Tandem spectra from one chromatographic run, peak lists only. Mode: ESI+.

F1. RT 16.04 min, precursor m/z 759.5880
700.4645   8% | 699.4700   5% | 655.4374   6% | 640.4445   6% | 416.0370   5% | 300.0669   5% | 281.0511   6% | 185.0772   8% | 184.0737   100% | 123.0425   6%

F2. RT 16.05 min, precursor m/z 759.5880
742.5520   45% | 741.7233   91% | 701.6423   56% | 700.5812   100% | 699.5910   59% | 629.3798   77% | 504.1611   59% | 502.9760   37% | 281.0950   49% | 184.0418   52%

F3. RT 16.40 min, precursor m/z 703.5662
685.6518   10% | 684.6206   9% | 186.0809   7% | 185.0720   28% | 184.0825   100%

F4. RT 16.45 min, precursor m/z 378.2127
361.3168   48% | 360.3206   100% | 157.0849   21% | 141.1227   20% | 123.1388   31% | 115.1300   39% | 111.0999   30% | 101.1322   24% | 99.0981   38% | 97.0907   27%

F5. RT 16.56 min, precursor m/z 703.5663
685.6093   12% | 684.6638   6% | 186.0392   9% | 185.0379   29% | 184.0408   100%

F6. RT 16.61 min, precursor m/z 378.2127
361.2717   68% | 360.2478   100% | 318.1635   30% | 248.2108   30% | 157.1194   37% | 141.1646   24% | 115.0802   42% | 101.1272   28% | 99.0651   51% | 97.0138   45%

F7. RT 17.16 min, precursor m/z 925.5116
925.5125   53% | 781.4692   13% | 479.1874   16% | 477.2290   13% | 459.2190   14% | 399.2213   19% | 343.1947   100% | 341.3056   48% | 298.9862   19% | 280.9736   24%

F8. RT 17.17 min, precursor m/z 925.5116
907.5536   36% | 683.6263   50% | 665.5438   98% | 641.2637   32% | 621.3215   50% | 585.2280   73% | 567.2272   53% | 479.1880   61% | 343.1789   100% | 298.9589   40%

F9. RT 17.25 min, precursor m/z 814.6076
755.4621   9% | 631.4702   100% | 629.5437   10% | 609.4903   17% | 437.5369   4% | 343.3124   7% | 342.3110   9% | 341.3045   6% | 184.0737   33% | 146.9819   36%

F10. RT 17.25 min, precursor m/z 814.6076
756.6297   100% | 755.5428   48% | 631.6494   5% | 629.6261   25% | 628.6122   4%

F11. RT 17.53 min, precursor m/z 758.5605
186.0723   8% | 185.0478   23% | 184.0887   100%

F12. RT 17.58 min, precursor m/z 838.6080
778.5313   13% | 719.4583   9% | 653.5503   100% | 595.4618   4% | 502.3291   8% | 367.3216   6% | 341.3043   7% | 207.9992   4% | 184.0734   24%

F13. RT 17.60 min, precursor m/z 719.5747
701.5626   19% | 595.4906   15% | 184.0554   100%

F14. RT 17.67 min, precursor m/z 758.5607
186.0291   6% | 185.0176   23% | 184.0397   100%

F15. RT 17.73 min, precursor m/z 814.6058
779.5836   7% | 756.6110   100% | 673.5814   12% | 629.5681   66% | 628.6173   11% | 627.6243   6%

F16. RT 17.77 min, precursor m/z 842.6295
805.7036   29% | 804.6959   100% | 784.7049   39% | 783.6129   14% | 757.7350   5% | 756.7717   7% | 659.4806   4% | 629.7368   4% | 600.4160   4% | 502.4501   7%

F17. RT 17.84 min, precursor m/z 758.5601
186.0571   9% | 185.0597   25% | 184.0569   100%

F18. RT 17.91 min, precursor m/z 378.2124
361.1569   91% | 360.3031   100% | 248.1925   31% | 157.1022   48% | 123.1375   34% | 115.0854   51% | 113.0523   31% | 111.1203   30% | 99.0040   65% | 97.1129   38%

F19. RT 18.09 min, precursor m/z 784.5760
725.4839   12% | 724.4955   11% | 185.0533   17% | 184.0271   100%

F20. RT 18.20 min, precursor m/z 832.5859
773.5582   17% | 772.5346   9% | 184.0226   100%

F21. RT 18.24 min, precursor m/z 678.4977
537.4785   100% | 536.4757   14% | 535.4717   10% | 184.0735   17%

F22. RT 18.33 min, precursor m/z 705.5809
687.6463   11% | 686.6913   6% | 186.0826   9% | 185.0781   28% | 184.0898   100%

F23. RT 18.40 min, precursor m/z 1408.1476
888.6008   23% | 887.6683   86% | 886.7394   62% | 718.6499   5% | 717.6396   4% | 705.5536   22% | 704.5892   100% | 703.6812   96%

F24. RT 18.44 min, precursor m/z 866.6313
848.5695   13% | 829.5489   5% | 828.5881   6% | 808.6085   100% | 807.5980   18%

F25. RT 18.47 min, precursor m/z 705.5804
186.0777   10% | 185.0770   26% | 184.0734   100%

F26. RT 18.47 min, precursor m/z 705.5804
687.6099   14% | 686.5904   4% | 186.0514   10% | 185.0364   26% | 184.0430   100%

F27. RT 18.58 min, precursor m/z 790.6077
732.5933   100% | 649.5560   40% | 184.0092   11%

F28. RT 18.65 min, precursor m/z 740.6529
722.7467   16% | 710.9222   9% | 599.6028   5% | 186.0794   10% | 185.0768   26% | 184.0710   100%

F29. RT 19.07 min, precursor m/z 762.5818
187.0815   10% | 186.0778   45% | 185.0771   44% | 184.0735   100% | 124.9998   5%

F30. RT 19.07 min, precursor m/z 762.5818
187.1179   12% | 186.0990   52% | 185.0544   53% | 184.0493   100%

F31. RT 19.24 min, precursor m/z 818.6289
800.9345   5% | 780.6381   8% | 777.6798   7% | 760.6820   29% | 759.5226   31% | 758.8453   7% | 677.4945   7% | 635.6454   8% | 184.0368   100%

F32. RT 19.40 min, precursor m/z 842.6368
783.5010   9% | 775.3158   7% | 730.3859   7% | 686.3083   8% | 662.5559   6% | 659.5023   100% | 637.5231   17% | 229.2504   6% | 184.0737   55% | 146.9818   45%

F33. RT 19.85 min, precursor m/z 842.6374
825.4454   6% | 784.6967   100% | 783.6469   50% | 782.9063   11% | 700.9479   10% | 657.6482   23% | 550.4278   5% | 528.4705   5% | 184.1718   10%

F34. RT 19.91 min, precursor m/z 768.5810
709.5502   7% | 527.3495   6% | 186.0700   5% | 185.0657   22% | 184.0613   100%

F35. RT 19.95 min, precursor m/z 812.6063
185.0458   21% | 184.0674   100%

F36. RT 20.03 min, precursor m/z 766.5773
707.5244   30% | 706.5417   54% | 705.7068   6% | 625.5642   100% | 184.0446   28%

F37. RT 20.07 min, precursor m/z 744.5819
503.3585   4% | 186.0602   6% | 185.0552   20% | 184.0576   100%

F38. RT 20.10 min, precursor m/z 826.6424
809.6107   14% | 808.9008   17% | 807.8934   13% | 797.1421   13% | 791.5069   13% | 768.6372   100% | 767.5218   78% | 766.3403   24% | 641.7280   19% | 184.1615   34%

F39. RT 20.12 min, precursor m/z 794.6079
735.4978   99% | 611.5449   14% | 184.0355   100%

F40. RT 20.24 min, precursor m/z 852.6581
834.7698   14% | 833.7774   11% | 832.6316   14% | 816.9775   12% | 794.7288   95% | 793.7199   100% | 792.6810   18% | 735.7682   18% | 490.5455   18% | 464.3721   11%

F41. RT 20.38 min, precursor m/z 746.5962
703.4661   68% | 623.5073   6% | 605.4998   10% | 186.0194   9% | 185.0328   25% | 184.0716   100%

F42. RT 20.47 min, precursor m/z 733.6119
186.0779   11% | 185.0771   26% | 184.0735   100%

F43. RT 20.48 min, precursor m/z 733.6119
715.7257   21% | 186.1237   11% | 185.0699   30% | 184.0661   100%

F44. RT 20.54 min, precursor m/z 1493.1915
945.8036   70% | 944.8031   100% | 943.7817   48% | 775.7559   8% | 762.7467   37% | 761.7217   65% | 760.7163   37% | 733.7211   27% | 732.7307   49% | 731.7292   33%

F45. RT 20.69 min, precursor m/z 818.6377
760.6601   100% | 759.5986   18% | 677.2355   14% | 633.6220   32% | 504.4457   6% | 184.0755   22%

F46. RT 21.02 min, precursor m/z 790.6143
187.0814   8% | 186.0779   40% | 185.0772   40% | 184.0736   100%

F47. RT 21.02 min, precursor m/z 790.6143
187.0630   8% | 186.0384   44% | 185.0132   48% | 184.0462   100%

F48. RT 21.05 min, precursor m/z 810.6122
751.5862   75% | 750.6148   100% | 749.6083   10% | 627.6091   5% | 626.6781   14% | 184.0404   26%

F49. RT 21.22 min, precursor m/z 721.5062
280.2999   12% | 185.0772   16% | 184.0735   100%

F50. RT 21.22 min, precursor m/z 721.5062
703.5858   6% | 597.6219   19% | 596.7386   5% | 591.5438   6% | 580.7050   7% | 280.2992   5% | 185.0066   14% | 184.0628   100%

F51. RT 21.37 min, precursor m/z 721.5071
186.0779   15% | 185.0771   27% | 184.0735   100%

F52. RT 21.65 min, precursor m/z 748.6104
186.0717   7% | 185.0578   25% | 184.0801   100%

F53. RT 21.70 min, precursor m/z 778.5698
760.6149   27% | 759.6056   8% | 637.5914   7% | 394.3290   17% | 393.3057   40% | 392.3036   36% | 390.2982   100% | 389.3657   37% | 386.3069   12% | 385.2845   7%

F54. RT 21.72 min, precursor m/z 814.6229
771.5515   13% | 185.0388   18% | 184.0926   100%

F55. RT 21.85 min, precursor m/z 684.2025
429.0890   43% | 359.0288   79% | 355.0705   69% | 341.0182   100% | 285.0099   18% | 281.0511   20% | 266.2845   23% | 225.0432   28% | 221.0846   46% | 149.0450   29%

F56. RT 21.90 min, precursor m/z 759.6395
741.6888   14% | 635.5998   50% | 618.6765   4% | 613.5768   8% | 184.0807   100%

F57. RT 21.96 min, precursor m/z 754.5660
736.6509   42% | 735.7285   7% | 394.3062   56% | 393.3340   100% | 392.3204   68% | 363.2892   15% | 362.2899   22% | 361.2886   14%

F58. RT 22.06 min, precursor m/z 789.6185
747.5522   7% | 185.0560   17% | 184.0650   100%

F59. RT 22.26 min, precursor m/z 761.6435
743.7382   22% | 186.0406   12% | 185.0162   29% | 184.0104   100%

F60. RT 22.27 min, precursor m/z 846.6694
816.8560   7% | 816.2039   7% | 788.6633   100% | 787.6425   60% | 705.2128   5% | 661.7118   28%

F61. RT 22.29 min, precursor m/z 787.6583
769.8004   21% | 186.1791   7% | 185.0774   29% | 184.0762   100%

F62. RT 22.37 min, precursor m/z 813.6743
795.8043   21% | 794.8602   13% | 186.1379   8% | 185.0893   23% | 184.0918   100%

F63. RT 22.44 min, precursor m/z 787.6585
769.6891   17% | 186.0397   8% | 185.0390   23% | 184.0634   100%

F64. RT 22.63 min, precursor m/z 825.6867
807.7740   23% | 766.6478   15% | 184.0533   100%

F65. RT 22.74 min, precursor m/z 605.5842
588.5435   100% | 570.6218   54% | 569.7569   4% | 346.3445   47% | 299.2591   52%

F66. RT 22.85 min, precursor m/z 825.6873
807.6935   23% | 766.5989   12% | 765.6223   6% | 184.0275   100%

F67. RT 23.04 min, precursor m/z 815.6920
797.6470   28% | 691.6197   7% | 185.9940   9% | 185.0272   26% | 184.0636   100%

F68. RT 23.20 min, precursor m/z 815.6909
797.8153   27% | 186.0975   8% | 185.0767   25% | 184.0617   100%

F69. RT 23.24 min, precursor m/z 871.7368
871.7486   41% | 853.7859   4% | 835.8861   5% | 813.7706   34% | 812.4696   55% | 689.4892   17% | 688.5563   100% | 686.7572   4% | 268.0851   5%

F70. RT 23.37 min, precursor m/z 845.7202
837.3486   37% | 836.5348   100% | 827.7654   39% | 816.8586   47% | 816.2200   51% | 815.5994   32% | 631.7866   22% | 630.7672   37% | 529.9460   31% | 184.0546   24%

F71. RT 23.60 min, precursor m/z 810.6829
751.5812   17% | 750.5767   11% | 627.5875   46% | 626.5832   31% | 264.2686   5% | 184.0734   100% | 146.9819   12%

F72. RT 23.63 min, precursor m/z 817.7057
799.8129   14% | 186.0654   9% | 185.0522   29% | 184.0238   100%

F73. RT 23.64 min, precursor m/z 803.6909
785.7791   17% | 784.7310   11% | 186.0365   6% | 185.0532   22% | 184.0714   100%

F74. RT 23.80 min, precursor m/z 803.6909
785.7930   9% | 784.7868   17% | 185.0755   17% | 184.0679   100%

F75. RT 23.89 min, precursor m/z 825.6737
825.6755   21% | 766.5991   100% | 765.5968   23% | 642.6075   91% | 641.6047   33% | 640.6012   10% | 146.9820   10%

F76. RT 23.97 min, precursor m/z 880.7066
186.0547   5% | 185.0480   21% | 184.0630   100%

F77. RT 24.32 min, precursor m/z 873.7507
856.7302   25% | 855.9063   100% | 854.9318   30% | 838.7440   27% | 837.9498   57% | 815.7132   24% | 690.7405   72% | 690.0452   41% | 635.4411   78% | 599.6862   27%

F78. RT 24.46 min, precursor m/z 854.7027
795.6494   100% | 794.6901   63% | 671.6642   4% | 184.0212   66%

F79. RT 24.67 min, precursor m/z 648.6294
631.5274   6% | 630.7050   100% | 442.3076   8% | 441.3936   5%

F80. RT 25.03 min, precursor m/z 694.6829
685.9933   8% | 677.6199   23% | 676.6951   100% | 659.5217   9% | 658.6075   5% | 636.5735   18% | 635.3866   9% | 634.6039   12% | 311.2712   36% | 309.2604   43%

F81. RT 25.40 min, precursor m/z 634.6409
634.6442   6% | 616.6367   13% | 284.2852   7% | 283.2828   23% | 282.2794   18% | 266.2743   25% | 265.2721   100% | 264.2688   77% | 253.2724   12% | 252.2691   11%

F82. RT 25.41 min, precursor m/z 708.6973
708.6988   100% | 691.6866   32% | 690.7546   42% | 690.0905   10% | 673.6541   11% | 663.5474   44% | 662.5471   10% | 652.5681   8% | 650.6808   70% | 632.7762   31%

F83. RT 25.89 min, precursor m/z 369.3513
369.3566   100% | 287.2685   13% | 259.2539   13% | 257.2183   13% | 243.2193   21% | 233.2317   15% | 203.2059   13% | 189.1987   11% | 161.1490   15% | 135.0900   12%

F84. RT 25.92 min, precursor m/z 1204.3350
505.1492   32% | 504.1750   27% | 503.1600   49% | 431.0961   44% | 430.1075   60% | 429.1810   100% | 356.0813   24% | 355.0746   70% | 341.1084   42% | 280.9534   29%

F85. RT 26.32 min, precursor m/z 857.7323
840.7908   46% | 839.8476   36% | 797.6113   19% | 656.6569   16% | 552.5294   16% | 538.5198   100% | 537.5570   51% | 524.6138   22% | 523.5641   17% | 425.3718   15%

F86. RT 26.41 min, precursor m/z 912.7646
895.7214   81% | 877.7525   5% | 613.4927   4% | 601.5529   100%

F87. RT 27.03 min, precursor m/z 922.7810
905.8015   100% | 904.8624   15% | 887.9283   6% | 648.5715   6% | 625.5577   27% | 623.5690   8% | 599.5294   14% | 577.5349   20% | 576.5657   41% | 575.6165   20%

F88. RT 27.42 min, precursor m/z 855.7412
837.8709   30% | 757.7924   5% | 743.7610   5% | 599.6195   100% | 573.5936   5% | 543.5920   5% | 525.5723   7%

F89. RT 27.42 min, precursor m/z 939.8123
922.8925   50% | 921.8635   100% | 921.1262   23% | 904.5927   25% | 879.8951   58% | 809.4750   22% | 655.5435   51% | 631.7003   78% | 603.6589   33% | 291.3540   25%

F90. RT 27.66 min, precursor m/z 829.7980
570.5475   100% | 523.4725   43% | 272.2966   8% | 225.2218   11% | 109.1011   5% | 95.0853   7%

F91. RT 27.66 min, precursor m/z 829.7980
813.8185   4% | 812.8327   8% | 571.4085   48% | 570.7488   100% | 570.1437   11% | 524.5761   18% | 523.6684   53%

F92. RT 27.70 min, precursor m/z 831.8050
814.8454   14% | 603.5548   6% | 575.4808   14% | 572.5908   100% | 571.6478   94% | 570.6462   28% | 549.5079   7% | 525.5114   36% | 524.5539   41% | 523.5436   13%

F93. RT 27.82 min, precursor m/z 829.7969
570.5477   100% | 523.4727   46% | 272.2967   7% | 225.2218   11% | 109.1012   4% | 95.0853   8%

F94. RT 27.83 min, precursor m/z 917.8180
900.9366   49% | 900.0584   63% | 899.4026   97% | 829.7821   41% | 661.5833   48% | 647.6478   74% | 641.6353   36% | 635.6809   44% | 577.5790   100% | 551.5834   42%

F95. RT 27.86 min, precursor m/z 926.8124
909.7617   100% | 891.7717   8% | 629.5634   19% | 627.5207   42% | 603.5584   15% | 601.5333   13% | 599.5515   8% | 579.5314   7% | 578.5563   16% | 577.5795   8%

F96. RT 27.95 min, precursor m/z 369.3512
369.3553   100% | 287.2718   24% | 259.2395   22% | 257.2365   21% | 243.2189   37% | 233.2292   23% | 203.1732   19% | 161.1503   26% | 147.1104   19% | 135.0941   21%

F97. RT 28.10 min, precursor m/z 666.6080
648.6649   6% | 648.4978   5% | 566.1901   5% | 554.3358   15% | 553.3396   8% | 489.2811   5% | 332.0309   5% | 311.2944   100% | 144.8761   5% | 117.0045   5%

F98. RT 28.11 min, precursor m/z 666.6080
649.5392   34% | 648.6327   37% | 610.4395   33% | 609.4528   14% | 436.1571   7% | 371.3995   76% | 370.3874   100% | 369.3649   40% | 311.3671   60% | 283.2622   7%

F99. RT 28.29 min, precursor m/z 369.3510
369.3541   100% | 287.2612   26% | 259.2555   20% | 257.2128   21% | 243.2387   39% | 233.2143   29% | 203.1555   21% | 189.1713   20% | 161.1386   28% | 135.0943   21%

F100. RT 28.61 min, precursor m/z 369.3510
287.2934   62% | 259.2307   49% | 257.2485   55% | 243.2233   100% | 233.2320   60% | 203.1709   47% | 189.1824   43% | 161.1261   68% | 147.1229   44% | 135.1161   53%

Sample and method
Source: Homo sapiens
Instrument: LTQ Velos ETD
Material: blood plasma
Method: LC-MS/MS lipidomics positive mode
Clinical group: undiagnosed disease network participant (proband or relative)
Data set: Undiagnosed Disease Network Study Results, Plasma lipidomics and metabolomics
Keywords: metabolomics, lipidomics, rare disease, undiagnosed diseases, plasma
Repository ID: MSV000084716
